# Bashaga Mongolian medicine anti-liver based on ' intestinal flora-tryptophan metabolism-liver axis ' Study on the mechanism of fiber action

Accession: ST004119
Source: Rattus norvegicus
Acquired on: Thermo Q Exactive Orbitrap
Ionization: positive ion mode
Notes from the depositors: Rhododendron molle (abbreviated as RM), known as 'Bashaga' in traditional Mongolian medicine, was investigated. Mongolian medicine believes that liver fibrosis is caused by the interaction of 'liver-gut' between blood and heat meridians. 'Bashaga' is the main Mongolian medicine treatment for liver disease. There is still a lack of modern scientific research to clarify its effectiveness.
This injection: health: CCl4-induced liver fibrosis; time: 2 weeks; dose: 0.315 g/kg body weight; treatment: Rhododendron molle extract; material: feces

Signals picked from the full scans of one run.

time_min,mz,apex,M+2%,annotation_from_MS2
7.31,413.2658,1.0e7,-,
7.31,342.3365,8.7e6,-,
7.31,783.5757,8.5e6,-,
7.31,520.3395,5.5e6,-,LPC 18:2; C26H50NO7P [M+H]+
7.31,423.3252,4.0e6,-,C29H43O2+
7.31,473.2403,3.0e6,-,
7.34,355.2631,3.1e7,-,C24H35O2+
7.34,373.2734,3.0e7,-,
7.34,408.3105,1.7e7,4,
7.34,337.2523,5.2e6,-,
7.38,149.0962,5.5e6,-,
7.42,394.2773,1.0e7,4,C23H40NO2S+
7.49,457.3310,1.2e7,-,
7.49,369.2423,9.2e6,-,C24H33O3+
7.49,439.3205,3.2e6,-,C29H43O3+
7.56,425.3412,4.6e6,-,C29H45O2+
7.56,200.2012,3.6e6,-,
7.56,417.3361,2.6e6,-,C27H45O3+
7.71,454.2926,5.6e7,4,LPE 16:0; C21H44NO7P [M+H]+
7.71,255.2317,3.5e6,-,C16H31O2+
7.71,237.2212,3.4e6,-,
7.82,371.2942,4.6e7,3,C25H39O2+
7.85,496.3395,1.9e7,4,LPC 16:0; C24H50NO7P [M+H]+
7.85,480.3082,4.3e6,-,LPE 18:1; C23H46NO7P [M+H]+
7.89,300.2718,6.2e6,-,C18H38NS+
7.89,428.3732,3.6e6,-,
7.96,443.3518,8.0e6,-,
7.96,423.3618,6.2e6,-,
7.96,425.3411,5.0e6,-,C29H45O2+
7.96,483.3444,3.4e6,-,
7.96,441.3725,2.7e6,-,
8.00,415.3204,7.7e6,-,
8.00,279.2317,5.8e6,-,
8.00,329.2684,4.3e6,-,
8.00,468.3683,3.2e6,-,
8.00,522.3553,3.1e6,-,LPC 18:1; C26H52NO7P [M+H]+
8.00,351.2504,2.7e6,-,
8.11,480.3083,6.5e6,-,LPE 18:1; C23H46NO7P [M+H]+
8.11,439.3204,3.0e6,-,C29H43O3+
8.15,438.2977,6.5e6,-,
8.18,326.2874,7.3e6,4,C20H40NS+
8.26,365.2685,3.8e6,-,C22H37O4+
8.29,409.3462,1.4e7,-,C29H45O+
8.29,427.3569,1.2e7,-,C29H47O2+
8.29,522.3553,7.1e6,-,LPC 18:1; C26H52NO7P [M+H]+
8.29,281.2474,6.8e6,-,
8.29,457.3309,3.3e6,-,
8.33,443.3518,1.2e7,-,C29H47O3+
8.33,235.1692,6.6e6,-,
8.36,277.2161,3.2e6,-,C18H29O2+
8.36,249.1848,2.8e6,-,
8.51,359.2942,5.0e6,-,C24H39O2+
8.51,263.2369,4.0e6,-,
8.55,464.3136,3.2e6,-,
8.62,409.3313,4.7e6,-,C25H45O4+
8.66,277.1798,1.0e7,-,C17H25O3+
8.66,262.1438,4.3e6,-,
8.69,409.3461,2.4e7,-,C29H45O+
8.69,427.3570,1.4e7,-,
8.69,427.2819,5.0e6,-,
8.69,405.3000,3.2e6,-,
8.80,425.3413,6.9e6,-,C29H45O2+
8.80,439.3569,3.6e6,-,
8.80,443.3523,3.4e6,-,
8.84,383.2942,3.2e6,-,
8.87,459.3466,2.1e7,-,
8.87,441.3361,2.0e7,-,C29H45O3+
8.87,379.2841,1.2e7,-,C23H39O4+
8.87,423.3255,8.9e6,-,C29H43O2+
8.87,409.3311,4.3e6,-,C25H45O4+
8.87,177.1638,4.0e6,-,
8.91,214.2165,3.5e6,-,C13H28NO+
8.95,281.2474,5.8e6,-,
8.95,515.3188,3.1e6,-,
8.98,434.2933,3.0e6,-,
9.02,427.3569,2.0e7,4,C29H47O2+
9.02,445.3675,4.6e6,-,C29H49O3+
9.05,149.0234,2.8e7,-,
9.05,279.1590,4.2e6,-,
9.05,205.0859,3.9e6,-,C12H13O3+
9.05,279.2317,2.7e6,-,
9.09,432.3139,5.8e6,-,
9.09,326.1963,4.6e6,-,
9.13,283.2629,2.8e7,-,
9.13,265.2524,2.2e7,-,C18H34O2 [M+H-H2O]+
9.13,247.2419,5.8e6,-,C18H31+
9.16,359.2941,2.8e7,3,C24H39O2+
9.16,409.3461,1.0e7,-,C29H45O+
9.16,341.2837,5.8e6,-,
9.16,483.3443,3.0e6,-,
9.20,441.3361,1.1e7,-,C29H45O3+
9.20,429.3185,6.1e6,-,
9.20,443.3154,2.7e6,-,
9.24,467.2403,3.3e6,-,
9.27,482.3238,6.4e6,-,
9.27,328.3029,3.4e6,23,C20H42NS+
9.31,265.2524,5.9e7,2,C18H34O2 [M+H-H2O]+
9.31,283.2630,5.4e7,1,
9.31,247.2419,1.4e7,-,C18H31+
9.31,398.2196,6.4e6,33,
9.31,466.3051,2.9e6,-,
9.31,439.2461,2.6e6,32,
9.38,423.3618,1.7e7,5,
9.38,441.3722,1.1e7,4,
9.38,443.3518,6.4e6,-,
9.42,427.3568,2.8e7,-,
9.42,409.3462,2.6e7,4,C29H45O+
9.42,425.3411,1.3e7,-,
9.42,177.1638,5.7e6,-,
9.42,407.3306,4.7e6,-,
9.42,391.3355,3.7e6,-,
9.45,324.2894,8.0e6,-,
9.45,393.2992,6.6e6,-,C24H41O4+
9.45,347.2942,2.7e6,-,C23H39O2+
9.49,441.3360,3.4e7,-,C29H45O3+
9.49,365.3048,9.7e6,-,C23H41O3+
9.49,423.3254,4.0e6,-,
9.49,490.3612,3.2e6,-,
9.52,365.2684,3.9e6,-,
9.60,463.3418,2.7e6,-,
9.63,299.2578,2.5e7,-,
9.63,281.2472,8.0e6,-,C18H33O2+
9.63,253.2524,7.9e6,-,C17H33O+
9.63,371.2942,5.6e6,-,C25H39O2+
9.63,263.2367,5.3e6,-,
9.63,359.2942,2.7e6,-,C24H39O2+
9.67,524.3707,6.6e6,-,LPC 18:0; C26H54NO7P [M+H]+
9.67,110.0204,4.2e6,-,
9.74,455.3339,2.1e7,19,C24H48NaO6+
9.78,776.5714,3.4e6,12,C38H82NO14+
9.81,441.3724,5.9e7,5,
9.81,423.3617,3.7e7,4,
9.81,732.5456,4.1e6,-,
9.81,466.3291,3.5e6,-,
9.85,688.5194,4.1e6,8,
9.88,255.2317,5.5e6,-,C16H31O2+
9.88,437.3623,3.9e6,39,C27H49O4+
9.88,469.3287,3.1e6,-,
9.88,429.3360,3.0e6,-,
9.92,269.2473,6.6e6,-,
9.92,237.2211,5.9e6,-,
9.92,644.4934,4.8e6,-,
9.92,287.2578,3.9e6,-,C17H35O3+
9.92,293.2472,3.9e6,-,
9.92,219.2107,2.8e6,-,
9.96,269.2836,4.6e6,-,
9.96,600.4675,4.0e6,-,Polidocanol; C30H62O10 [M+NH4]+
9.99,556.4415,4.6e6,-,
10.03,407.3152,1.3e7,-,
10.03,512.4155,3.7e6,-,C26H58NO8+
10.07,379.2841,4.4e6,-,C23H39O4+
10.10,300.2894,1.1e7,-,
10.10,263.2368,7.3e6,-,C18H31O+
10.10,337.2734,6.6e6,-,
10.10,355.2840,6.6e6,-,
10.10,379.3203,5.7e6,-,C24H43O3+
10.14,525.3392,2.9e6,-,
10.17,479.3130,3.5e6,-,C29H44NaO4+
10.21,409.3463,1.3e7,-,C29H45O+
10.21,427.3571,5.2e6,-,
10.24,439.3569,2.8e7,-,
10.24,506.3928,1.3e7,-,
10.24,484.4108,1.0e7,-,
10.24,421.3462,7.8e6,-,
10.24,279.2318,2.7e6,-,C18H31O2+
10.32,313.2734,8.6e6,-,
10.32,309.2422,7.0e6,-,
10.32,425.3411,6.2e6,-,
10.32,263.2368,6.0e6,-,
10.32,281.2473,6.0e6,-,
10.32,331.2240,5.2e6,-,
10.32,407.3305,4.2e6,-,C29H43O+
10.32,267.2681,3.6e6,-,C18H35O+
10.32,277.2160,3.1e6,-,C18H29O2+
10.32,438.3424,2.9e6,-,
10.39,464.2896,7.4e6,-,
10.39,442.3074,4.6e6,-,
10.39,328.2843,3.2e6,-,Ala-C16:0; C19H37NO3 [M+H]+
10.42,497.3599,3.1e6,-,
10.42,443.3141,3.1e6,-,
10.42,132.5313,2.8e6,-,
10.46,111.0206,4.0e7,-,
10.46,112.0182,1.5e7,-,
10.46,326.3051,9.8e6,-,
10.46,131.5336,7.7e6,-,
10.46,455.3494,2.9e6,-,
10.46,342.3000,2.8e6,-,
10.50,139.9879,2.7e7,-,
10.50,141.9834,1.0e7,14,
10.50,295.2630,6.0e6,-,
10.50,369.3514,5.9e6,-,C27H45+
10.50,181.0144,5.5e6,-,
10.50,848.5564,2.7e6,-,
10.53,804.5299,3.0e6,-,
10.57,425.3410,1.5e7,-,C29H45O2+
10.57,407.3304,1.0e7,-,
10.60,154.9902,2.0e7,-,
10.60,409.3464,1.4e7,-,
10.60,427.3570,1.3e7,-,C29H47O2+
10.60,393.2997,8.9e6,-,C24H41O4+
10.60,113.9639,4.8e6,-,
10.60,169.9773,4.8e6,-,
10.60,205.0170,3.4e6,-,
10.60,520.4083,3.2e6,-,
10.60,591.3651,3.0e6,-,
10.60,207.0174,2.8e6,-,
10.60,782.5168,2.8e6,-,
10.64,375.3254,2.8e7,-,
10.64,393.3359,1.1e7,7,C25H45O3+
10.64,481.3651,4.4e6,-,
10.64,111.5222,3.2e6,-,
10.67,256.2633,9.9e6,-,
10.71,448.2945,6.5e6,5,
10.71,184.9856,4.6e6,-,
10.71,441.3364,3.6e6,-,C29H45O3+
10.71,426.3125,3.4e6,52,
10.71,409.3100,2.6e6,-,C28H41O2+
10.78,423.3618,2.8e7,5,
10.78,441.3725,7.7e6,-,
10.78,567.4028,6.7e6,-,
10.78,305.2473,2.6e6,-,
10.85,110.0204,3.2e7,-,
10.85,110.5221,2.6e6,-,
10.89,425.3412,3.2e6,-,C29H45O2+
10.93,455.3155,2.9e6,-,
10.93,443.3516,2.7e6,-,C29H47O3+
10.93,333.2398,2.7e6,-,C19H34NaO3+
10.93,501.3578,2.7e6,-,
10.96,455.3493,7.0e6,34,
10.96,478.3052,5.9e6,9,
10.96,481.2560,3.0e6,-,
10.96,282.2790,2.9e6,-,
11.00,411.3617,7.2e7,5,C29H47O+
11.00,393.3511,4.7e7,4,
11.00,527.3552,8.3e6,-,
11.00,189.1637,8.3e6,-,C14H21+
11.00,217.1950,6.3e6,-,C16H25+
11.00,182.9852,4.4e6,-,
11.00,592.5269,3.6e6,-,
11.00,337.1669,3.3e6,-,
11.00,256.2633,3.3e6,-,C16H34NO+
11.00,570.5452,3.0e6,13,
11.00,203.1794,2.9e6,-,
11.03,497.3599,7.9e6,-,
11.03,454.3050,3.8e6,-,
11.03,535.3026,3.8e6,-,
11.07,499.3391,1.7e7,-,
11.07,139.9879,1.5e7,-,
11.07,459.3465,5.8e6,-,C29H47O4+
11.07,499.3739,3.5e6,-,
11.10,501.2973,5.1e6,-,
11.10,621.4694,4.0e6,-,
11.14,270.2790,8.4e6,-,
11.14,483.3653,7.0e6,-,
11.14,407.3153,3.2e6,-,C25H43O4+
11.18,369.2973,3.3e6,-,
11.18,477.3582,3.3e6,-,
11.21,297.2786,1.1e8,2,
11.21,265.2524,3.0e7,-,C18H33O+
11.21,247.2419,1.1e7,-,C18H31+
11.21,315.2891,9.2e6,-,C19H39O3+
11.21,484.3521,3.0e6,-,
11.25,336.2893,3.1e7,-,C21H38NO2+
11.25,283.2629,1.1e7,-,
11.25,848.6290,3.4e6,-,C42H90NO15+
11.28,483.3809,3.7e6,-,
11.32,591.4590,5.5e6,-,
11.32,804.6032,3.4e6,-,
11.32,569.4771,3.1e6,-,
11.35,760.5768,6.5e6,-,
11.35,404.3156,4.0e6,-,
11.35,562.3869,3.7e6,-,
11.39,716.5508,4.1e6,-,
11.39,540.3740,3.2e6,-,
11.42,335.2553,1.5e7,-,
11.42,313.2734,1.4e7,-,
11.42,299.2579,5.8e6,-,C18H35O3+
11.42,281.2473,3.0e6,-,C18H33O2+
11.42,273.2574,2.9e6,-,C20H33+
11.46,139.9879,1.1e7,-,
11.46,131.1624,9.9e6,-,
11.46,628.4986,5.8e6,-,
11.46,672.5245,5.7e6,9,
11.46,370.3313,3.3e6,-,C22H44NO3+
11.46,641.4339,3.2e6,-,
11.46,930.6345,2.9e6,-,
11.50,619.4208,5.2e6,-,
11.50,146.1175,4.8e6,-,C7H16NO2+
11.50,584.4726,4.4e6,-,
11.50,621.8982,3.2e6,-,
11.53,597.4077,5.9e6,-,
11.53,599.8854,4.3e6,-,
11.57,328.3207,2.1e7,-,
11.57,575.3949,1.0e7,-,
11.57,553.3820,9.9e6,-,
11.57,555.8595,8.3e6,-,
11.57,577.8726,6.4e6,-,
11.57,446.3387,3.5e6,-,
11.57,798.5563,3.0e6,-,
11.57,540.4469,2.9e6,-,
11.57,496.4206,2.8e6,-,
11.60,468.3209,8.4e6,6,
11.60,531.3689,7.6e6,-,
11.60,533.8466,6.7e6,-,
11.60,645.4691,3.3e6,-,
11.60,284.2946,3.2e6,-,
11.64,411.3618,6.3e7,4,C29H47O+
11.64,393.3512,9.6e6,-,
11.64,308.2945,7.2e6,-,
11.64,421.3308,4.2e6,-,C26H45O4+
11.64,511.8335,4.0e6,-,
11.64,217.1951,3.2e6,-,
11.64,509.3561,3.0e6,-,
11.67,485.3599,2.8e7,5,
11.67,427.3569,1.6e7,-,
11.67,956.6507,6.2e6,16,
11.67,961.6058,5.0e6,-,
11.67,430.3311,3.0e6,-,
11.71,912.6243,6.9e6,19,
11.71,873.5532,6.8e6,12,
11.71,868.5978,6.5e6,15,
11.71,917.5795,5.9e6,16,
11.74,124.0871,5.9e7,-,
11.74,429.3725,3.6e7,-,
11.74,430.3789,2.0e7,4,
11.74,824.5717,6.4e6,-,
11.74,829.5269,6.2e6,16,
11.74,533.3844,2.9e6,-,
11.78,403.3567,9.1e6,-,C27H47O2+
11.78,780.5455,4.2e6,-,
11.78,785.5008,4.1e6,14,
11.78,421.3673,3.7e6,-,C27H49O3+
11.78,741.4744,3.2e6,-,
11.82,445.3673,7.3e6,4,C29H49O3+
11.82,338.3413,4.1e6,-,C22H43NO [M+H]+
11.85,406.3288,7.7e6,4,
11.85,916.6554,4.5e6,-,
11.85,483.3811,4.0e6,-,
11.85,340.2843,3.4e6,-,
11.89,409.3460,2.8e7,-,C29H45O+
11.89,427.3567,2.7e7,-,C29H47O2+
11.89,872.6289,5.2e6,17,
11.89,413.3411,2.6e6,-,C28H45O2+
11.92,784.5765,8.7e6,11,
11.92,393.3512,7.9e6,-,
11.92,828.6028,7.1e6,13,
11.92,479.3493,3.6e6,-,
11.92,789.5321,3.4e6,-,
11.92,217.1950,3.3e6,-,C16H25+
11.92,833.5578,2.8e6,-,
11.92,453.3336,2.6e6,72,
11.96,740.5507,6.6e6,-,
11.96,483.3442,3.7e6,-,
11.96,745.5058,2.8e6,-,
11.96,443.3517,2.7e6,-,
11.99,696.5246,4.9e6,-,
11.99,615.4588,4.1e6,-,
12.03,652.4984,3.3e6,-,
12.10,139.9879,1.2e7,-,
12.10,437.3233,4.2e6,-,
12.10,617.4746,3.9e6,-,
12.10,481.3496,3.0e6,-,
12.14,459.3466,9.7e6,10,C29H47O4+
12.14,146.1175,5.2e6,-,C7H16NO2+
12.14,482.3365,3.2e6,-,
12.24,433.2846,2.8e7,4,
12.24,411.3619,1.5e7,4,C29H47O+
12.24,432.2770,6.6e6,-,
12.24,417.2535,4.3e6,-,
12.24,393.3513,3.5e6,-,
12.28,416.3646,4.7e6,4,
12.39,409.3462,4.0e6,-,C29H45O+
12.42,465.3701,1.0e7,4,
12.42,407.3669,6.8e6,7,C30H47+
12.46,284.2946,5.9e7,-,
12.46,112.0183,7.8e6,-,
12.50,141.9834,6.2e6,-,
12.53,139.9879,1.6e7,-,
12.64,447.2866,5.6e6,-,
12.64,310.3102,4.6e6,-,
12.64,425.3047,3.1e6,-,
12.64,107.9672,2.9e6,-,
12.71,139.9879,1.6e7,-,
12.71,141.9834,6.3e6,-,
12.71,409.3462,5.3e6,-,
12.78,425.3775,3.7e6,-,C30H49O+
12.89,146.1175,6.4e6,-,C7H16NO2+
